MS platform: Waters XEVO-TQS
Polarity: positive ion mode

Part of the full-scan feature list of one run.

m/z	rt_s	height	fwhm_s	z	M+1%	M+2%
277.321	1063	1.5e7	13	-	-	-
82.900	1063	1.4e7	36	-	-	-
277.257	1063	1.4e7	20	-	-	-
268.164	1063	1.3e7	17	-	-	-
675.822	1065	1.4e7	29	-	-	-
58.755	1065	1.3e7	21	-	-	-
277.385	1065	1.3e7	16	-	-	-
59.267	1065	1.2e7	16	-	-	-
59.139	1065	1.2e7	30	-	-	-
182.356	1066	2.5e7	84	-	-	-
59.011	1066	1.5e7	28	-	-	-
277.129	1066	1.4e7	18	-	-	-
277.449	1066	1.3e7	6	-	-	-
355.184	1066	1.2e7	15	-	-	-
182.292	1067	2.8e7	111	-	-	-
181.972	1067	2.6e7	88	-	-	-
675.438	1067	2.5e7	34	-	-	-
181.844	1067	2.3e7	78	-	-	-
673.901	1067	2.0e7	30	-	-	-
82.964	1067	1.5e7	34	-	-	-
276.873	1067	1.4e7	14	-	-	-
149.120	1067	1.3e7	18	-	-	-
149.248	1067	1.2e7	12	-	-	-
182.164	1068	2.8e7	77	-	-	-
182.100	1068	2.8e7	132	-	-	-
181.780	1068	2.1e7	54	-	-	-
675.694	1068	1.8e7	31	-	-	-
748.550	1068	1.6e7	36	-	-	-
58.883	1068	1.5e7	26	-	-	-
748.422	1068	1.5e7	31	-	-	-
121.134	1068	1.5e7	32	-	-	-
748.614	1068	1.4e7	32	-	-	-
748.166	1068	1.4e7	28	-	-	-
58.947	1068	1.4e7	29	-	-	-
279.242	1068	1.3e7	30	-	-	-
748.102	1068	1.3e7	27	-	-	-
298.644	1068	1.2e7	9	-	-	-
182.420	1070	2.4e7	71	-	-	-
59.203	1070	1.3e7	12	-	-	-
298.964	1071	2.3e7	23	-	-	-
299.220	1071	2.2e7	24	-	-	-
299.412	1071	2.1e7	21	-	-	-
120.877	1071	1.6e7	30	-	-	-
182.228	1072	2.7e7	84	-	-	-
299.348	1072	2.4e7	25	-	-	-
181.908	1072	2.3e7	86	-	-	-
182.548	1073	1.6e7	27	-	-	-
748.230	1073	1.5e7	27	-	-	-
241.014	1074	1.2e7	18	-	-	-
240.501	1075	1.2e7	10	-	-	-
182.036	1076	2.6e7	117	-	-	-
82.644	1076	1.3e7	28	-	-	-
230.896	1076	1.2e7	18	-	-	-
181.716	1077	1.8e7	32	-	-	-
164.489	1078	4.4e7	36	-	-	-
163.593	1078	4.2e7	36	-	-	-
164.553	1078	3.1e7	61	-	-	-
102.177	1078	1.8e7	27	-	-	-
102.305	1078	1.6e7	30	-	-	-
102.369	1078	1.2e7	18	-	-	-
119.917	1079	3.2e7	29	-	-	-
119.661	1079	2.1e7	29	-	-	-
101.921	1079	1.7e7	25	-	-	-
119.597	1079	1.7e7	23	-	-	-
82.708	1079	1.6e7	35	-	-	-
113.064	1079	1.3e7	29	-	-	-
245.112	1079	1.2e7	30	-	-	-
119.981	1080	3.4e7	22	-	-	-
120.237	1080	3.2e7	30	-	-	-
120.109	1080	3.2e7	31	-	-	-
120.045	1080	3.1e7	36	-	-	-
119.853	1080	3.0e7	33	-	-	-
119.725	1080	2.6e7	31	-	-	-
120.365	1080	2.4e7	32	-	-	-
182.484	1080	2.1e7	56	-	-	-
102.241	1080	1.8e7	29	-	-	-
102.113	1080	1.7e7	28	-	-	-
101.985	1080	1.7e7	24	-	-	-
121.262	1080	1.6e7	31	-	-	-
120.749	1080	1.5e7	24	-	-	-
120.941	1080	1.5e7	31	-	-	-
121.198	1080	1.5e7	30	-	-	-
120.685	1080	1.4e7	23	-	-	-
120.301	1081	2.9e7	34	-	-	-
120.173	1081	2.9e7	40	-	-	-
119.789	1081	2.7e7	34	-	-	-
102.049	1081	1.7e7	28	-	-	-
121.005	1081	1.7e7	29	-	-	-
120.429	1081	1.7e7	29	-	-	-
101.857	1081	1.7e7	20	-	-	-
101.729	1081	1.4e7	21	-	-	-
112.808	1081	1.2e7	25	-	-	-
121.070	1082	1.5e7	32	-	-	-
121.326	1082	1.2e7	26	-	-	-
120.493	1082	1.2e7	22	-	-	-
120.813	1083	1.6e7	30	-	-	-
112.936	1083	1.3e7	26	-	-	-
113.256	1083	1.2e7	28	-	-	-
101.793	1084	1.6e7	25	-	-	-
113.000	1084	1.2e7	29	-	-	-
323.168	1086	1.3e7	26	-	-	-
113.128	1086	1.3e7	27	-	-	-
323.296	1086	1.2e7	15	-	-	-
322.976	1088	1.3e7	24	-	-	-
323.360	1088	1.2e7	16	-	-	-
323.104	1088	1.2e7	18	-	-	-
323.232	1089	1.2e7	28	-	-	-
323.040	1091	1.2e7	29	-	-	-
187.031	1094	3.5e7	12	-	-	-
254.717	1094	2.7e7	13	-	-	-
255.165	1094	2.5e7	12	-	-	-
254.653	1094	2.1e7	15	-	-	-
187.351	1094	2.0e7	15	-	-	-
186.518	1094	1.9e7	14	-	-	-
418.892	1094	1.5e7	12	-	-	-
240.885	1094	1.2e7	36	-	-	-
105.315	1095	4.7e7	15	-	-	-
105.379	1095	2.7e7	15	-	-	-
254.845	1095	2.7e7	11	-	-	-
254.973	1095	2.6e7	14	-	-	-
254.781	1095	2.4e7	14	-	-	-
186.582	1095	2.4e7	14	-	-	-
254.909	1095	2.3e7	14	-	-	-
135.223	1095	2.0e7	19	-	-	-
254.589	1095	1.9e7	14	-	-	-
254.461	1095	1.4e7	19	-	-	-
255.357	1095	1.4e7	14	-	-	-
432.786	1095	1.2e7	13	-	-	-
104.611	1096	5.9e7	15	-	-	-
268.933	1096	5.8e7	13	-	-	-
268.869	1096	5.6e7	14	-	-	-
268.676	1096	5.5e7	12	-	-	-
268.741	1096	5.2e7	13	-	-	-
268.612	1096	5.2e7	12	-	-	-
269.317	1096	4.7e7	12	-	-	-
268.548	1096	4.3e7	13	-	-	-
187.095	1096	3.6e7	14	-	-	-
104.483	1096	3.6e7	15	-	-	-
186.967	1096	3.5e7	13	-	-	-
186.839	1096	3.4e7	12	-	-	-
187.159	1096	3.2e7	13	-	-	-
134.774	1096	2.5e7	18	-	-	-
255.037	1096	2.4e7	11	-	-	-
134.902	1096	2.4e7	18	-	-	-
135.095	1096	2.4e7	17	-	-	-
134.838	1096	2.3e7	17	-	-	-
255.229	1096	2.2e7	13	-	-	-
255.101	1096	2.2e7	15	-	-	-
134.710	1096	2.0e7	19	-	-	-
269.445	1096	2.0e7	13	-	-	-
134.582	1096	2.0e7	16	-	-	-
135.287	1096	1.9e7	19	-	-	-
254.525	1096	1.8e7	14	-	-	-
255.293	1096	1.8e7	14	-	-	-
418.956	1096	1.5e7	14	-	-	-
134.518	1096	1.5e7	23	-	-	-
419.084	1096	1.4e7	14	-	-	-
432.722	1096	1.4e7	11	-	-	-
419.021	1096	1.4e7	13	-	-	-
284.941	1096	1.4e7	17	-	-	-
418.700	1096	1.4e7	13	-	-	-
433.235	1096	1.3e7	11	-	-	-
432.530	1096	1.2e7	9	-	-	-
419.277	1096	1.2e7	15	-	-	-
514.932	1096	1.2e7	9	-	-	-
418.764	1096	1.2e7	13	-	-	-
268.997	1097	6.0e7	12	-	-	-
269.061	1097	5.9e7	13	-	-	-
269.189	1097	5.6e7	12	-	-	-
269.253	1097	5.2e7	12	-	-	-
104.547	1097	4.8e7	14	-	-	-
268.484	1097	3.4e7	14	-	-	-
269.381	1097	3.2e7	13	-	-	-
186.775	1097	3.2e7	13	-	-	-
187.287	1097	2.9e7	12	-	-	-
186.711	1097	2.7e7	14	-	-	-
186.646	1097	2.5e7	14	-	-	-
135.159	1097	2.4e7	17	-	-	-
135.031	1097	2.2e7	23	-	-	-
134.967	1097	2.2e7	18	-	-	-
432.978	1097	1.5e7	13	-	-	-
433.043	1097	1.4e7	12	-	-	-
419.149	1097	1.4e7	15	-	-	-
432.850	1097	1.4e7	11	-	-	-
433.107	1097	1.4e7	12	-	-	-
432.658	1097	1.3e7	11	-	-	-
418.828	1097	1.2e7	16	-	-	-
433.299	1097	1.2e7	11	-	-	-
500.910	1097	1.2e7	12	-	-	-
419.213	1097	1.2e7	15	-	-	-
514.612	1097	1.2e7	7	-	-	-
514.996	1097	1.2e7	12	-	-	-
186.903	1098	3.4e7	13	-	-	-
187.223	1098	3.0e7	12	-	-	-
134.646	1098	2.2e7	18	-	-	-
268.420	1098	1.6e7	24	-	-	-
433.171	1098	1.4e7	14	-	-	-
432.914	1098	1.4e7	12	-	-	-
432.594	1098	1.2e7	8	-	-	-
269.509	1098	1.2e7	13	-	-	-
515.188	1098	1.2e7	9	-	-	-
678.959	1099	1.2e7	33	-	-	-
63.110	1100	1.2e7	18	-	-	-
165.193	1101	2.7e7	23	-	-	-
164.809	1105	2.9e7	22	-	-	-
164.745	1105	2.7e7	24	-	-	-
165.001	1105	2.6e7	25	-	-	-
164.873	1106	3.2e7	23	-	-	-
164.937	1106	3.1e7	22	-	-	-
164.681	1106	2.8e7	20	-	-	-
165.258	1106	1.8e7	25	-	-	-
165.129	1107	2.8e7	24	-	-	-
165.065	1107	2.7e7	26	-	-	-
164.617	1108	2.8e7	23	-	-	-
652.070	1128	1.7e7	28	-	-	-
652.454	1129	1.7e7	29	-	-	-
652.198	1129	1.7e7	28	-	-	-
652.582	1129	1.6e7	30	-	-	-
652.134	1130	1.8e7	27	-	-	-
652.326	1130	1.7e7	33	-	-	-
651.942	1130	1.3e7	31	-	-	-
652.390	1132	1.8e7	33	-	-	-
652.518	1134	1.6e7	29	-	-	-
652.710	1134	1.3e7	25	-	-	-
652.262	1135	1.8e7	30	-	-	-
652.006	1136	1.4e7	27	-	-	-
652.646	1137	1.4e7	29	-	-	-
121.262	1152	1.6e7	38	-	-	-
121.198	1152	1.5e7	34	-	-	-
121.134	1152	1.5e7	34	-	-	-
121.070	1153	1.5e7	32	-	-	-
120.685	1153	1.3e7	35	-	-	-
120.877	1154	1.7e7	33	-	-	-
120.749	1154	1.2e7	38	-	-	-
93.019	1154	1.2e7	27	-	-	-
120.941	1155	1.4e7	37	-	-	-
92.891	1156	1.2e7	27	-	-	-
121.005	1157	1.5e7	29	-	-	-
92.827	1157	1.2e7	29	-	-	-
120.813	1159	1.5e7	33	-	-	-
